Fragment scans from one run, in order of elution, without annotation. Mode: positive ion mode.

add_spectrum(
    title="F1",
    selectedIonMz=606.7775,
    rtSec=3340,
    x=np.array([175.133,495.266,439.203,157.122,233.175,496.270,383.142,440.206,149.023,133.086,291.216,159.138,227.200,176.136,367.267,352.677,335.153,171.138]),
    int=np.array([100,98,70,47,39,31,22,21,13,12,10,10,9,9,8,5,5,4])
)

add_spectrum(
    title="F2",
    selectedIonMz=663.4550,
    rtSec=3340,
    x=np.array([439.203,495.266,383.140,440.206,496.269,57.071,327.078,384.143,59.050,497.272,441.209]),
    int=np.array([100,97,47,33,32,14,12,11,7,5,3])
)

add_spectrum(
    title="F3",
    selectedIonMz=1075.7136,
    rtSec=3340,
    x=np.array([685.435,496.269,495.266,497.272,686.438,439.203,440.206,552.332,441.209,498.275,553.335,551.328,413.265,91.058,383.141,285.009,299.061,384.144]),
    int=np.array([100,90,83,57,49,40,34,21,17,17,15,14,12,10,10,9,9,8])
)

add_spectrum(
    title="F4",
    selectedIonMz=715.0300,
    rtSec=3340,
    x=np.array([175.133,168.078,712.610,236.149,474.376,233.175,488.394,227.200,157.122,475.381,149.023,489.397,575.503,460.361,456.368,470.383,495.267,461.366]),
    int=np.array([100,78,68,60,52,50,46,41,38,26,26,25,23,23,21,19,16,14])
)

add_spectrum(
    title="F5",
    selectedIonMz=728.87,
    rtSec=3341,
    x=np.array([175.133,313.273,184.073,311.258,233.175,495.266,157.122,488.394,726.622,236.149,496.270,497.272,647.422,474.378,359.028,498.275,549.485,551.329]),
    int=np.array([100,80,75,53,50,47,37,36,33,27,25,24,24,24,21,20,18,17])
)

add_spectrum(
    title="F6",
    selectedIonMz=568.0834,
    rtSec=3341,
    x=np.array([278.284,264.268,175.133,227.200,157.122,266.284,279.287,313.274,149.023,252.268,233.175,265.272,422.805,311.258,296.294,282.279,425.827,133.086]),
    int=np.array([100,98,73,67,31,29,26,26,25,23,22,17,16,13,12,12,12,9])
)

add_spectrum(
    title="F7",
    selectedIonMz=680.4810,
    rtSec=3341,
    x=np.array([495.265,439.203,496.269,440.206,383.140,551.328,59.050,497.274,57.071,552.332,384.143,327.075]),
    int=np.array([100,60,38,18,15,11,6,6,5,4,3,2])
)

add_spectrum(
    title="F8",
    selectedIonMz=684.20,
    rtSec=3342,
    x=np.array([359.028,496.269,497.272,552.332,495.266,360.029,553.335,225.043,285.009,239.095,355.070,440.206,299.062,446.384,361.026,149.045,341.017,439.203]),
    int=np.array([100,97,49,45,36,31,27,25,24,24,22,19,18,16,15,15,11,11])
)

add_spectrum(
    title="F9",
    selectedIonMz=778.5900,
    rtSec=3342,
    x=np.array([184.073,495.266,167.034,255.232,551.328,283.263,496.269,175.133,439.202,227.201,498.379,284.266,233.175,552.330,256.235,607.393,178.107,685.442]),
    int=np.array([100,72,31,31,30,28,26,23,23,21,15,15,15,12,10,9,8,7])
)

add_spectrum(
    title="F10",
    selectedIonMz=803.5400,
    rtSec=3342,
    x=np.array([413.266,255.232,309.279,685.435,301.141,414.269,686.438,310.282,256.235,184.073,495.266,175.133,302.144,189.016,233.175,551.329,687.440,439.204]),
    int=np.array([100,44,34,30,29,28,15,11,10,10,9,9,5,5,4,4,4,4])
)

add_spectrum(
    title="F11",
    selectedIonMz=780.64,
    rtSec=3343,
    x=np.array([780.634,184.073,495.266,551.328,496.269,175.133,439.204,227.200,233.174,552.333,607.387,498.376,167.034,178.108,255.231,383.140,327.078,516.392]),
    int=np.array([100,69,58,29,18,15,12,9,8,8,8,6,6,5,4,3,3,3])
)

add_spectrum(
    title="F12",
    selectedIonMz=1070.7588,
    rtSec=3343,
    x=np.array([495.266,439.203,496.269,551.328,552.332,440.206,383.140,497.272,607.391,149.023]),
    int=np.array([100,33,31,23,9,9,6,4,3,3])
)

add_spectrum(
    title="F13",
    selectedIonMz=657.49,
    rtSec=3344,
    x=np.array([175.133,233.175,157.122,227.201,159.138,291.216,176.137,149.023,621.417,447.293,309.279,251.185,563.377,505.332,495.269,173.117,234.178,367.268]),
    int=np.array([100,43,43,31,11,11,10,9,8,8,8,7,7,6,6,6,5,5])
)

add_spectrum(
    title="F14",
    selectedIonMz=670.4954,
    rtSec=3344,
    x=np.array([359.028,360.029,361.026,225.043,285.009,175.133,149.045,167.056,362.027,239.095,299.062,286.010,227.201,287.007,226.044,233.175,157.123,149.024]),
    int=np.array([100,93,88,36,34,32,31,28,25,25,21,19,19,15,14,14,13,12])
)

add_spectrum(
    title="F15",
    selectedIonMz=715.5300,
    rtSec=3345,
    x=np.array([168.079,175.133,713.611,227.200,233.175,157.122,149.023,236.149,475.380,575.504,474.377,489.398,488.394,461.364,237.153,457.375,191.143,536.539]),
    int=np.array([100,83,54,42,35,34,28,28,28,25,22,22,18,12,11,11,11,10])
)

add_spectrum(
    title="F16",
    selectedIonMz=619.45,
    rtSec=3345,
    x=np.array([175.133,157.122,233.174,176.137,227.201,219.174,149.023,159.138,133.086,291.216,367.270,309.226,173.117,432.421,335.148,193.145,509.951,166.127]),
    int=np.array([100,52,39,14,14,13,8,8,8,6,6,5,5,5,4,4,3,3])
)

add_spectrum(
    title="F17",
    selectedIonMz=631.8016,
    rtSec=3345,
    x=np.array([175.133,233.175,157.122,149.023,176.136,159.138,227.201,133.086,413.266,505.332,291.218,251.186,158.126,447.289,563.376,621.416,389.250,167.034]),
    int=np.array([100,40,39,36,12,9,9,9,8,8,7,6,6,6,6,5,5,5])
)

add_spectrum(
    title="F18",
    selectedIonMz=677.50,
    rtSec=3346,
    x=np.array([175.133,157.122,233.174,511.262,184.073,191.143,495.267,176.136,149.023,535.508,551.329,379.330,291.217,455.198,447.291,397.343,509.282,505.331]),
    int=np.array([100,42,41,26,23,19,17,14,14,11,11,11,10,10,10,9,9,9])
)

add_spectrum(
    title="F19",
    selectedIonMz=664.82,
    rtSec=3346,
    x=np.array([495.266,496.269,439.203,551.329,440.206,383.140,497.272,552.332,359.028,384.144,327.076,441.210]),
    int=np.array([100,40,40,15,13,10,9,8,3,3,3,3])
)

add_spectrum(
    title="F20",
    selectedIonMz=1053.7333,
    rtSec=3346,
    x=np.array([149.023,495.265,439.203,496.269,150.027,167.034,440.206,551.328,383.140,552.332,497.272,685.435]),
    int=np.array([100,43,21,21,8,8,7,6,6,4,4,3])
)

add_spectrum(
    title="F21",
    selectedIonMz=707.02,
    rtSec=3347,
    x=np.array([184.073,175.133,495.265,227.200,233.174,565.518,551.329,157.122,564.508,496.269,566.522,563.503,149.023,185.077,439.203,168.079,292.300,311.294]),
    int=np.array([100,31,28,25,15,15,13,13,8,8,7,7,7,6,6,4,4,4])
)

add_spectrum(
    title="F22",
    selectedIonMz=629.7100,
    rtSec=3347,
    x=np.array([175.133,227.200,149.023,157.122,233.175,228.204,413.266,159.138,167.034,176.136,447.294,527.280,309.227,133.086,563.375,291.216,150.026,367.270]),
    int=np.array([100,97,65,48,43,16,13,11,10,9,8,7,7,7,7,7,7,7])
)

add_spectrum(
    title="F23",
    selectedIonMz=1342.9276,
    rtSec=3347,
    x=np.array([495.266,439.203,551.328,496.269,552.332,440.206,383.140,607.391,497.272]),
    int=np.array([100,31,30,29,10,7,6,5,3])
)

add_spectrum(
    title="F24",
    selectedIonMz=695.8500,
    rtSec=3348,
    x=np.array([175.133,458.384,149.023,233.175,157.122,184.073,511.261,459.387,495.266,157.086,455.198,291.217,176.137,227.201,512.266,496.272,367.269,446.382]),
    int=np.array([100,93,51,49,40,34,27,23,21,18,17,12,11,11,10,10,10,10])
)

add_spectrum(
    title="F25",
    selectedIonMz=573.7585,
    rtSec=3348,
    x=np.array([175.133,157.122,309.278,233.174,413.269,176.136,149.023,310.282,159.138,133.086,414.272,182.190,352.678,431.280,291.216,313.274,505.334,174.072]),
    int=np.array([100,43,33,30,28,12,12,8,7,7,7,7,7,7,6,6,3,3])
)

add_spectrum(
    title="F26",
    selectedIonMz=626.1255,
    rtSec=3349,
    x=np.array([149.023,175.133,227.200,233.174,157.122,513.348,167.034,514.352,159.138,176.136,527.282,355.070,150.027,291.216,251.185,367.269,277.216,455.200]),
    int=np.array([100,92,68,43,40,25,15,11,10,9,9,8,7,7,7,7,7,7])
)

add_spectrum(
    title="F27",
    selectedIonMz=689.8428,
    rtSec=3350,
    x=np.array([184.073,175.133,361.026,551.504,362.026,363.024,233.175,495.266,149.023,157.122,227.200,360.029,359.027,551.330,287.007,225.043,549.528,227.040]),
    int=np.array([100,85,73,44,42,38,37,35,33,33,25,24,22,18,18,16,16,15])
)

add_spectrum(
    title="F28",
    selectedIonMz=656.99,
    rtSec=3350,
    x=np.array([175.133,157.122,233.175,227.200,149.023,291.216,159.138,176.136,173.117,367.267,309.279,251.185,309.227,505.334,563.377,447.293,228.202,621.415]),
    int=np.array([100,44,42,32,12,11,10,10,6,6,6,6,6,6,6,6,5,5])
)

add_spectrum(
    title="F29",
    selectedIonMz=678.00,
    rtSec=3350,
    x=np.array([495.266,551.328,439.203,607.391]),
    int=np.array([100,54,16,13])
)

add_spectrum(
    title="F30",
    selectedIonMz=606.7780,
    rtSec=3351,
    x=np.array([175.133,157.122,233.175,495.266,439.203,149.023,133.086,176.136,159.138,227.200,265.961,291.216,383.140,496.267,309.226,173.117,367.268,604.524]),
    int=np.array([100,44,35,23,17,16,12,11,9,8,8,8,7,7,7,6,6,6])
)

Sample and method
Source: Theonella swinhoei
Mass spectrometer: Q Exactive
Material: whole sponge
Strain: yellow chemotype
Study: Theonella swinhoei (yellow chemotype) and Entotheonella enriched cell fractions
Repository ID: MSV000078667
